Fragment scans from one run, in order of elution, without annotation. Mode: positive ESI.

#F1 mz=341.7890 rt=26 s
<peaks>
139.9137 <100>
139.9233 <68>
306.1183 <30>
229.1011 <13>
282.1288 <12>
288.1113 <10>
240.0815 <8>
162.0744 <7>
204.0860 <7>
156.0794 <6>
278.1323 <6>
296.1320 <5>
222.0887 <5>
240.0907 <5>
165.0939 <5>
174.0882 <4>
225.1815 <4>
241.0874 <4>
328.1229 <4>
196.8942 <4>
262.0980 <4>
131.0390 <4>
</peaks>

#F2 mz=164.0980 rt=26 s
<peaks>
102.0927 <100>
88.0767 <58>
120.1023 <34>
118.0865 <32>
128.0857 <23>
58.0676 <12>
74.0685 <7>
128.0931 <7>
100.0752 <7>
129.0889 <5>
76.0752 <4>
100.0808 <3>
121.1043 <3>
58.0618 <3>
70.0704 <3>
82.0705 <3>
103.0930 <3>
56.0477 <2>
72.0810 <2>
86.0616 <2>
117.8859 <2>
</peaks>

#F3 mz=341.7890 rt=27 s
<peaks>
139.9158 <100>
240.0921 <38>
144.0659 <29>
281.1198 <12>
196.8906 <11>
127.0375 <10>
281.1356 <10>
138.0575 <9>
261.0981 <9>
149.0778 <9>
199.0601 <8>
111.0454 <7>
132.0978 <7>
264.8828 <7>
298.0684 <7>
207.0132 <7>
306.1200 <7>
210.8638 <7>
230.1134 <7>
278.1264 <6>
288.0956 <6>
124.0027 <6>
</peaks>

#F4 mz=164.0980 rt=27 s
<peaks>
128.0870 <100>
102.0913 <97>
88.0750 <72>
118.0867 <61>
118.0944 <39>
120.0996 <26>
58.0640 <23>
100.0774 <21>
120.1075 <16>
100.0536 <12>
121.1063 <12>
74.0628 <10>
70.0692 <8>
76.0752 <7>
129.0967 <6>
102.1156 <6>
75.0636 <6>
84.0770 <6>
56.0490 <5>
84.0620 <5>
70.0630 <5>
82.0625 <5>
</peaks>

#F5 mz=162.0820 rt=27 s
<peaks>
102.0918 <100>
85.0297 <76>
103.0403 <49>
60.0785 <16>
58.0650 <14>
103.0471 <11>
127.0916 <8>
103.0935 <6>
58.0712 <6>
88.1193 <6>
86.0320 <5>
59.0723 <4>
101.1186 <3>
109.0843 <3>
83.0558 <3>
70.0599 <2>
98.0589 <2>
57.0328 <2>
72.0642 <2>
104.0480 <2>
</peaks>

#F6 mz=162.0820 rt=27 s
<peaks>
102.0917 <100>
103.0412 <67>
85.0269 <46>
102.0997 <19>
86.0366 <11>
85.0331 <9>
103.1024 <9>
58.0674 <8>
59.0741 <7>
103.0913 <7>
60.0822 <7>
104.0407 <5>
132.0999 <3>
87.0705 <3>
130.0631 <2>
58.0624 <2>
120.1067 <2>
91.0527 <2>
</peaks>

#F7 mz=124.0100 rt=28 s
<peaks>
78.0342 <100>
80.0501 <94>
79.0385 <8>
81.0480 <7>
106.0302 <4>
97.0769 <3>
81.0554 <3>
96.0486 <2>
</peaks>

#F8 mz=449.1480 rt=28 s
<peaks>
269.1132 <100>
251.1032 <40>
287.1243 <33>
431.1658 <30>
270.1172 <11>
233.0921 <9>
413.1460 <2>
252.1077 <2>
</peaks>

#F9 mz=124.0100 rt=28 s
<peaks>
78.0343 <100>
80.0492 <80>
79.0402 <8>
122.0256 <4>
96.0491 <3>
79.0331 <2>
97.0782 <2>
106.0335 <2>
97.0316 <2>
</peaks>

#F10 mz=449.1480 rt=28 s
<peaks>
269.1133 <100>
251.1030 <43>
287.1237 <36>
431.1660 <27>
270.1166 <7>
233.0917 <7>
288.1297 <5>
432.1716 <4>
252.1050 <4>
413.1588 <3>
215.0836 <3>
</peaks>

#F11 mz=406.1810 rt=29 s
<peaks>
244.1547 <100>
245.1580 <13>
162.0763 <13>
144.0660 <3>
145.0501 <3>
226.1445 <2>
</peaks>

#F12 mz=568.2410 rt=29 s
<peaks>
550.2499 <100>
244.1550 <75>
178.1233 <49>
262.1657 <30>
551.2540 <23>
226.1445 <21>
208.1346 <11>
388.1970 <8>
245.1592 <8>
532.2430 <5>
406.2104 <5>
190.1230 <5>
228.1622 <4>
179.1278 <4>
370.1889 <4>
263.1690 <3>
</peaks>

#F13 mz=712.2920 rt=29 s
<peaks>
712.3027 <100>
406.2075 <12>
244.1550 <5>
407.2102 <2>
550.2570 <1>
694.2897 <1>
695.3007 <1>
</peaks>

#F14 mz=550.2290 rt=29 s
<peaks>
532.2412 <100>
244.1558 <73>
370.1863 <39>
514.2308 <19>
178.1268 <19>
533.2435 <19>
406.2101 <17>
388.1983 <12>
226.1448 <11>
514.2468 <8>
208.1356 <8>
178.1180 <5>
515.2327 <5>
245.1568 <5>
407.2050 <5>
190.1246 <5>
371.2005 <3>
228.1618 <3>
352.1798 <3>
</peaks>

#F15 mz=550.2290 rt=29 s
<peaks>
532.2397 <100>
244.1553 <88>
370.1875 <42>
514.2299 <35>
533.2443 <23>
406.2059 <22>
178.1222 <17>
388.2023 <14>
245.1609 <11>
226.1422 <10>
352.1825 <6>
208.1361 <5>
515.2408 <4>
</peaks>

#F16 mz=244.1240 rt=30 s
<peaks>
96.0449 <100>
97.0289 <46>
144.0661 <36>
226.1453 <23>
115.0404 <15>
127.0409 <13>
83.0857 <12>
178.1229 <10>
162.0774 <8>
112.1117 <8>
69.0338 <6>
85.0302 <5>
84.0450 <4>
126.0539 <4>
145.0507 <3>
98.0620 <3>
55.0538 <2>
126.0608 <2>
97.0498 <2>
</peaks>

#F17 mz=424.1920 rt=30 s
<peaks>
244.1548 <100>
406.2067 <44>
226.1439 <11>
245.1575 <10>
407.2116 <6>
262.1658 <5>
112.1136 <3>
388.1967 <2>
</peaks>

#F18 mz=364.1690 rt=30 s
<peaks>
214.1444 <100>
346.1870 <20>
232.1561 <12>
215.1486 <9>
132.0675 <9>
196.1346 <4>
347.1918 <2>
233.1585 <2>
</peaks>

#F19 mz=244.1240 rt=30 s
<peaks>
96.0448 <100>
97.0290 <36>
144.0657 <29>
226.1454 <21>
115.0396 <12>
83.0853 <10>
112.1133 <8>
127.0392 <7>
162.0770 <7>
178.1236 <7>
126.0572 <7>
69.0334 <5>
85.0290 <5>
84.0458 <4>
97.0507 <4>
145.0505 <3>
55.0544 <3>
</peaks>

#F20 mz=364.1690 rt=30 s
<peaks>
214.1439 <100>
346.1873 <21>
232.1550 <12>
215.1494 <8>
132.0654 <6>
196.1356 <4>
</peaks>

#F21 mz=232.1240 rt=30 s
<peaks>
214.1444 <100>
132.0666 <44>
114.0553 <36>
85.0286 <19>
72.0447 <17>
83.0865 <7>
215.1489 <7>
196.1360 <3>
84.0445 <2>
</peaks>

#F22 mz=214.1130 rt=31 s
<peaks>
114.0536 <100>
132.0667 <80>
85.0295 <59>
72.0449 <58>
83.0868 <45>
86.0622 <21>
97.0296 <16>
108.0836 <14>
81.0776 <13>
92.9861 <13>
196.1406 <13>
140.0982 <12>
168.1026 <12>
169.1327 <10>
140.1057 <10>
130.0539 <10>
60.0436 <9>
115.0589 <9>
169.1421 <9>
69.0333 <9>
94.0697 <9>
55.0522 <8>
</peaks>

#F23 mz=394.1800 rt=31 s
<peaks>
244.1554 <100>
226.1441 <23>
376.1979 <12>
214.1475 <10>
358.1849 <6>
245.1562 <5>
226.1558 <5>
178.1255 <5>
214.1367 <4>
196.1360 <4>
214.1562 <3>
232.1535 <2>
215.1583 <2>
227.1481 <2>
</peaks>

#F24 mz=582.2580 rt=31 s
<peaks>
564.2712 <100>
178.1212 <75>
178.1295 <65>
564.2458 <61>
244.1589 <49>
406.2124 <45>
226.1468 <43>
565.2796 <38>
208.1307 <38>
159.0661 <32>
402.2195 <31>
226.1365 <26>
208.1451 <23>
109.0278 <21>
565.2606 <18>
244.1461 <18>
190.1254 <16>
381.0002 <14>
178.1396 <13>
273.1120 <13>
258.1709 <12>
565.2132 <11>
</peaks>

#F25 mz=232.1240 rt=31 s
<peaks>
214.1445 <100>
132.0664 <39>
114.0541 <22>
72.0444 <17>
85.0290 <15>
114.0606 <11>
83.0848 <8>
215.1500 <6>
115.0405 <4>
83.0914 <3>
196.1345 <3>
55.0539 <3>
133.0698 <2>
</peaks>

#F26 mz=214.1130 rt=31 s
<peaks>
132.0680 <100>
85.0299 <86>
72.0439 <72>
83.0842 <62>
114.0527 <58>
114.0590 <41>
83.0920 <41>
96.0457 <27>
196.1381 <20>
55.0546 <15>
115.0517 <14>
95.0608 <14>
78.0382 <13>
115.0579 <13>
87.0470 <12>
127.0572 <12>
84.0443 <11>
115.0373 <11>
116.0696 <11>
169.1310 <11>
86.0634 <10>
68.0519 <9>
</peaks>

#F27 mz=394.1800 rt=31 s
<peaks>
244.1552 <100>
226.1435 <15>
376.1981 <13>
245.1583 <11>
178.1278 <8>
226.1559 <7>
214.1512 <6>
196.1374 <6>
214.1434 <5>
377.2004 <5>
358.1906 <4>
262.1612 <4>
196.1293 <3>
377.1015 <3>
359.1917 <3>
376.2210 <3>
265.0700 <2>
112.1169 <2>
</peaks>

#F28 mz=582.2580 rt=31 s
<peaks>
564.2695 <100>
178.1242 <62>
244.1548 <47>
565.2692 <34>
178.1320 <26>
226.1437 <26>
208.1300 <21>
159.0617 <16>
187.0619 <13>
184.1356 <12>
528.2021 <11>
190.1275 <11>
228.1624 <11>
145.0530 <11>
109.0256 <10>
112.1143 <10>
127.0408 <10>
208.1373 <10>
530.5777 <10>
226.0833 <10>
208.1483 <9>
218.1048 <9>
</peaks>

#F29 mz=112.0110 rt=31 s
<peaks>
94.0289 <100>
94.0345 <46>
95.0240 <4>
76.0183 <4>
</peaks>

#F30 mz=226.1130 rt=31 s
<peaks>
162.0548 <100>
149.0276 <55>
144.0461 <30>
96.0431 <28>
134.0599 <25>
148.0468 <13>
149.0166 <12>
135.0408 <12>
163.0396 <12>
107.0495 <12>
97.0276 <12>
106.0723 <10>
191.0325 <10>
116.0469 <9>
106.0628 <8>
163.0583 <8>
93.0320 <8>
145.0345 <7>
165.0685 <7>
119.0468 <7>
180.0660 <7>
79.0538 <7>
</peaks>

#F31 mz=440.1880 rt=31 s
<peaks>
260.1507 <100>
242.1393 <76>
422.1949 <48>
422.2120 <33>
404.1905 <33>
197.0961 <28>
423.2224 <26>
423.1932 <15>
82.0427 <14>
261.1706 <13>
261.1530 <11>
278.1715 <11>
278.1553 <10>
269.1689 <8>
405.2073 <8>
142.1229 <7>
178.1322 <7>
352.1571 <7>
440.1918 <6>
276.1325 <6>
433.1409 <6>
156.0371 <6>
</peaks>

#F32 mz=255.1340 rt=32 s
<peaks>
124.0401 <100>
155.0794 <22>
137.0670 <16>
109.0824 <15>
178.0282 <11>
109.0458 <10>
151.0430 <9>
95.0553 <8>
95.0689 <8>
125.0216 <8>
112.0667 <7>
109.0678 <7>
214.1094 <6>
174.0823 <6>
178.1503 <6>
82.0434 <5>
118.9249 <5>
126.0562 <5>
177.0639 <5>
100.0774 <5>
136.9329 <5>
110.0784 <5>
</peaks>

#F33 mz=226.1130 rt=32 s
<peaks>
162.0557 <100>
149.0230 <54>
149.0327 <24>
134.0630 <21>
116.0512 <20>
96.0420 <13>
145.0251 <13>
97.0310 <10>
134.0553 <9>
120.0504 <7>
107.0500 <7>
106.0656 <7>
97.0499 <7>
163.0558 <5>
105.0739 <5>
148.0526 <5>
100.0402 <5>
133.0282 <4>
135.0453 <4>
81.0414 <4>
79.0558 <4>
89.0354 <4>
</peaks>

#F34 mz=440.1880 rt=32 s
<peaks>
422.2102 <100>
260.1507 <86>
242.1406 <61>
423.2025 <23>
404.2021 <21>
197.0941 <21>
422.1897 <20>
261.1566 <17>
137.0739 <15>
200.1363 <14>
261.1660 <14>
112.1123 <10>
278.1562 <9>
360.1209 <9>
142.1213 <9>
359.0731 <9>
197.0882 <8>
226.0676 <8>
243.1470 <8>
283.0959 <8>
183.0900 <8>
127.0463 <7>
</peaks>

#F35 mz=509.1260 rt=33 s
<peaks>
329.0797 <100>
491.1699 <84>
199.0348 <65>
348.1685 <62>
363.0868 <59>
410.9613 <51>
244.1560 <49>
347.1254 <43>
347.0966 <41>
133.0546 <38>
435.1219 <38>
244.0994 <35>
349.1194 <35>
465.1229 <35>
441.8155 <34>
431.9747 <32>
364.1953 <31>
132.0721 <29>
249.0266 <29>
309.1190 <29>
447.1685 <28>
492.0564 <28>
</peaks>

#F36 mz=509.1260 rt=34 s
<peaks>
329.0786 <100>
270.0781 <53>
492.2649 <48>
363.0966 <46>
404.9557 <37>
241.0781 <36>
328.0812 <36>
282.1088 <31>
492.2477 <25>
226.0229 <23>
341.9215 <23>
250.9579 <22>
232.1611 <21>
100.1136 <21>
347.1004 <21>
266.0535 <20>
443.6967 <20>
130.0456 <19>
182.0331 <19>
291.0426 <19>
322.0343 <19>
262.1578 <18>
</peaks>

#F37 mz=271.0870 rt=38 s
<peaks>
127.0759 <100>
182.0964 <26>
181.0802 <23>
97.0296 <18>
164.1992 <16>
254.1182 <15>
193.0837 <15>
186.9716 <15>
177.0901 <14>
99.0448 <12>
164.0751 <11>
115.9789 <10>
179.0674 <9>
211.1010 <9>
253.0232 <9>
139.9825 <8>
164.9985 <8>
136.9281 <8>
191.0350 <8>
120.9499 <7>
125.0646 <7>
113.0154 <7>
</peaks>

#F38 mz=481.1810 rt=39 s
<peaks>
319.1491 <100>
287.1288 <55>
269.1112 <26>
449.1821 <24>
319.1192 <14>
320.1535 <11>
287.1155 <11>
251.1089 <10>
450.1733 <9>
269.1256 <9>
156.0780 <6>
61.0406 <5>
288.1247 <4>
163.0524 <4>
205.1030 <4>
233.1013 <4>
95.0611 <3>
386.1716 <3>
449.1588 <3>
307.0214 <3>
383.0378 <3>
190.0656 <3>
</peaks>

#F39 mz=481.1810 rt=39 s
<peaks>
319.1525 <100>
287.1251 <33>
449.1743 <25>
287.1113 <12>
269.1184 <11>
320.1521 <8>
432.1694 <7>
195.0396 <6>
136.0672 <5>
431.1704 <5>
270.1121 <5>
288.1292 <4>
127.0389 <4>
178.0858 <4>
269.1328 <3>
348.9655 <3>
286.9178 <3>
250.0491 <3>
289.1028 <3>
363.9985 <3>
318.1339 <3>
93.0505 <2>
</peaks>

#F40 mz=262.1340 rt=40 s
<peaks>
244.1544 <100>
96.0448 <30>
226.1451 <19>
144.0655 <16>
97.0288 <9>
245.1593 <8>
178.1230 <7>
162.0787 <7>
112.1119 <5>
115.0392 <5>
126.0565 <3>
145.0518 <2>
83.0870 <2>
227.1484 <2>
</peaks>

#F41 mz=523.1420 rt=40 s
<peaks>
118.0863 <100>
480.2224 <26>
505.1586 <22>
112.8973 <20>
385.6732 <19>
418.8298 <17>
336.0829 <15>
127.0475 <13>
253.0129 <13>
256.9879 <13>
143.0801 <12>
325.1331 <12>
359.9284 <12>
100.1116 <11>
184.0903 <11>
326.1470 <11>
327.0221 <11>
420.0233 <11>
441.0988 <11>
459.0766 <11>
</peaks>

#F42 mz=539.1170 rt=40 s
<peaks>
244.1557 <100>
521.1532 <46>
131.0817 <44>
377.1525 <38>
390.9628 <38>
434.8587 <37>
373.1230 <35>
</peaks>

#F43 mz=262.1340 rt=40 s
<peaks>
244.1548 <100>
96.0454 <38>
144.0658 <18>
226.1446 <17>
245.1575 <10>
97.0288 <8>
178.1247 <8>
112.1124 <6>
162.0778 <5>
127.0403 <4>
115.0376 <4>
145.0488 <3>
83.0848 <2>
227.1502 <2>
</peaks>

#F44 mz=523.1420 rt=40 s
<peaks>
118.0961 <100>
505.1541 <97>
118.0895 <88>
204.0966 <54>
231.8186 <54>
405.1718 <48>
513.3442 <48>
263.9413 <41>
407.9981 <40>
378.9445 <38>
424.0638 <36>
446.7862 <36>
141.0528 <31>
231.0110 <31>
315.0789 <31>
343.0923 <31>
378.0583 <31>
</peaks>

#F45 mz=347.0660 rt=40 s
<peaks>
136.0656 <100>
136.0572 <37>
282.0143 <11>
246.0744 <9>
173.9694 <8>
330.0788 <7>
273.0490 <7>
113.0251 <6>
153.1009 <6>
155.9654 <6>
99.0297 <5>
158.0438 <5>
163.0820 <5>
197.9928 <5>
112.0974 <5>
117.0155 <5>
185.0502 <5>
228.0111 <5>
111.0540 <4>
136.9298 <4>
154.9903 <4>
167.0486 <4>
</peaks>

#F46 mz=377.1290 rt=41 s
<peaks>
215.1067 <100>
279.0899 <42>
155.0844 <35>
107.9783 <14>
197.0942 <11>
279.1044 <11>
222.1239 <10>
173.9567 <9>
245.0813 <8>
260.1129 <8>
140.0325 <8>
319.0605 <7>
226.9733 <7>
118.0861 <6>
208.9832 <6>
359.1435 <6>
360.1910 <6>
158.0833 <6>
216.1033 <6>
360.1690 <6>
117.9829 <5>
129.1074 <5>
</peaks>

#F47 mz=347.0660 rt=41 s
<peaks>
136.0598 <100>
194.1581 <13>
165.0713 <9>
197.9711 <7>
287.0907 <7>
187.1042 <7>
214.0552 <6>
85.0318 <6>
119.0351 <5>
100.1089 <5>
193.0304 <5>
208.0713 <5>
185.0022 <5>
282.9904 <5>
86.0584 <5>
101.0137 <5>
98.9834 <4>
143.0149 <4>
157.0963 <4>
219.0444 <4>
224.9992 <4>
330.0556 <4>
</peaks>

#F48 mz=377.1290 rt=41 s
<peaks>
279.0960 <100>
215.1032 <56>
215.1143 <16>
169.0702 <15>
112.1151 <13>
155.0812 <13>
97.0259 <11>
203.0620 <11>
168.9650 <9>
184.0665 <9>
125.0718 <8>
270.9362 <8>
194.0859 <7>
271.8986 <7>
216.1027 <7>
360.0968 <7>
187.0656 <7>
317.1331 <7>
166.0163 <6>
151.0892 <6>
155.0605 <6>
190.0156 <6>
</peaks>

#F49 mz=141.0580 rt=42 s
<peaks>
82.0411 <100>
95.0324 <16>
82.0474 <16>
99.0723 <12>
94.0318 <10>
99.0644 <8>
68.0209 <5>
68.0289 <4>
85.0516 <3>
85.0474 <3>
81.0518 <3>
122.9876 <3>
83.0388 <3>
124.0450 <3>
60.0590 <2>
97.0258 <2>
112.0470 <2>
80.0510 <2>
</peaks>

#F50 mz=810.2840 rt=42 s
<peaks>
307.1040 <100>
127.0396 <28>
145.0504 <24>
253.0742 <21>
271.0826 <20>
308.1104 <11>
451.1522 <7>
163.0584 <6>
433.1309 <6>
289.0905 <6>
254.0840 <6>
469.1594 <6>
289.1004 <6>
451.1332 <5>
810.2871 <5>
325.1178 <5>
469.1437 <4>
613.1909 <4>
613.2110 <4>
163.0676 <4>
290.0901 <4>
241.0790 <3>
</peaks>

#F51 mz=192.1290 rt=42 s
<peaks>
98.0966 <100>
98.1067 <22>
177.0727 <18>
114.0922 <17>
138.1376 <15>
147.0303 <14>
116.1100 <13>
132.1044 <13>
120.0431 <12>
148.0898 <12>
102.0956 <11>
120.0844 <10>
81.0745 <10>
134.0621 <10>
151.0327 <8>
174.1499 <8>
151.0627 <8>
123.1066 <7>
158.9405 <7>
83.0735 <7>
116.0987 <7>
174.1405 <7>
</peaks>

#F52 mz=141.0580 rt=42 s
<peaks>
82.0413 <100>
95.0301 <21>
94.0314 <13>
99.0683 <9>
57.0440 <8>
124.0448 <8>
95.0355 <5>
96.0417 <5>
58.0488 <4>
85.0468 <3>
83.0448 <3>
60.0538 <3>
68.0269 <3>
94.0237 <3>
127.0202 <3>
60.0586 <3>
81.0463 <2>
82.0662 <2>
123.0218 <2>
</peaks>

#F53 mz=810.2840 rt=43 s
<peaks>
307.1024 <100>
253.0810 <20>
469.1557 <19>
127.0401 <18>
253.0675 <18>
271.0825 <17>
145.0479 <17>
289.0900 <16>
451.1439 <13>
289.1028 <12>
613.1973 <11>
308.1093 <9>
614.1915 <6>
391.1267 <6>
433.1359 <6>
97.0304 <5>
254.0728 <5>
434.1402 <4>
385.1230 <4>
470.1663 <4>
452.1518 <3>
163.0578 <3>
</peaks>

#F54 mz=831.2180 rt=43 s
<peaks>
618.9481 <100>
638.3205 <91>
671.9583 <85>
395.1069 <82>
210.0709 <79>
526.1740 <79>
750.2487 <76>
365.0972 <67>
468.1647 <67>
267.1118 <61>
574.0594 <61>
649.1129 <61>
740.7137 <61>
734.2654 <58>
787.1724 <58>
163.0637 <55>
672.6257 <55>
686.0641 <55>
</peaks>

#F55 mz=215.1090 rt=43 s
<peaks>
169.1310 <100>
169.1399 <69>
170.1357 <20>
116.0682 <13>
118.0985 <12>
116.1040 <10>
55.0585 <9>
80.0562 <8>
126.0928 <6>
124.0775 <5>
128.0719 <5>
112.0749 <5>
81.0374 <4>
58.0676 <4>
116.1125 <4>
100.0765 <3>
126.0869 <3>
200.0541 <3>
94.9635 <3>
158.0779 <3>
165.9828 <3>
58.0635 <3>
</peaks>

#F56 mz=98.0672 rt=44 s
<peaks>
81.0687 <100>
77.0365 <32>
77.0410 <32>
79.0585 <32>
80.9721 <31>
81.0750 <22>
80.9792 <15>
82.0779 <9>
79.0529 <9>
80.0589 <5>
</peaks>

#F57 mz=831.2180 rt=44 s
<peaks>
831.2214 <100>
583.1336 <6>
786.2183 <5>
629.1497 <5>
532.0536 <5>
739.1577 <5>
363.1027 <4>
395.0148 <4>
407.1018 <4>
625.9794 <4>
752.1451 <4>
</peaks>

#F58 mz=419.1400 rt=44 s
<peaks>
239.1039 <100>
401.1522 <30>
179.0801 <29>
240.1051 <9>
161.0729 <7>
221.0911 <7>
402.1646 <7>
210.9647 <6>
401.1706 <6>
179.0927 <5>
339.1639 <3>
321.0740 <3>
138.1337 <3>
175.0918 <3>
401.1942 <3>
180.0830 <3>
191.0820 <2>
402.1351 <2>
318.9797 <2>
237.0370 <2>
229.0612 <2>
239.0837 <2>
</peaks>

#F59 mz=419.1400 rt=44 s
<peaks>
239.1033 <100>
401.1577 <50>
179.0829 <40>
240.1011 <10>
402.1852 <8>
161.0748 <4>
240.1114 <3>
402.1599 <3>
227.9171 <3>
203.0974 <2>
169.0656 <2>
222.0778 <2>
401.0713 <2>
161.0828 <2>
297.0756 <2>
382.9131 <2>
</peaks>

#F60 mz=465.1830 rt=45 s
<peaks>
303.1589 <100>
304.1587 <29>
235.1039 <17>
98.0627 <12>
385.6768 <12>
250.1043 <12>
235.1136 <12>
272.9582 <11>
285.1471 <10>
98.0579 <9>
270.1102 <7>
246.1645 <6>
356.9023 <6>
157.1104 <5>
142.0854 <5>
285.1549 <5>
303.1305 <5>
374.9253 <5>
99.0538 <5>
358.0527 <4>
116.0664 <4>
109.0659 <4>
</peaks>

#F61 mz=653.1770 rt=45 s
<peaks>
653.1841 <100>
267.1019 <11>
509.1585 <11>
226.0788 <7>
97.0769 <6>
259.0933 <4>
269.0681 <4>
247.9963 <4>
387.0727 <3>
332.0810 <3>
473.1191 <3>
458.3860 <3>
306.9521 <3>
525.6090 <3>
345.0101 <3>
491.9656 <3>
311.1087 <2>
401.0819 <2>
401.8526 <2>
493.1672 <2>
</peaks>

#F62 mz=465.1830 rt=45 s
<peaks>
303.1552 <100>
382.7843 <10>
304.1548 <9>
235.1049 <9>
227.9803 <8>
203.1334 <7>
218.0773 <7>
235.1125 <6>
278.1156 <5>
157.0917 <4>
180.8992 <4>
384.7617 <4>
97.0285 <4>
189.0632 <4>
229.1216 <4>
232.0278 <4>
373.4443 <4>
283.1340 <4>
156.1039 <4>
311.1189 <4>
395.0748 <4>
272.0135 <4>
</peaks>

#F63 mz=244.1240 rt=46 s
<peaks>
96.0445 <100>
96.0504 <35>
97.0302 <33>
144.0632 <25>
115.0382 <15>
83.0846 <15>
162.0756 <13>
226.1460 <13>
97.0251 <13>
226.1369 <11>
97.0375 <9>
178.1268 <8>
85.0319 <8>
227.1505 <7>
115.0491 <7>
127.0400 <7>
144.0732 <6>
100.0817 <5>
98.0617 <5>
126.0557 <4>
226.1577 <4>
112.1162 <4>
</peaks>

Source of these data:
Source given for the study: cover crops
Preparation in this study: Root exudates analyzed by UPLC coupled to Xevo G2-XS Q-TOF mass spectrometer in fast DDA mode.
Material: root exudate
Study: CoverCrop RootExudates LCMS/MS DDA
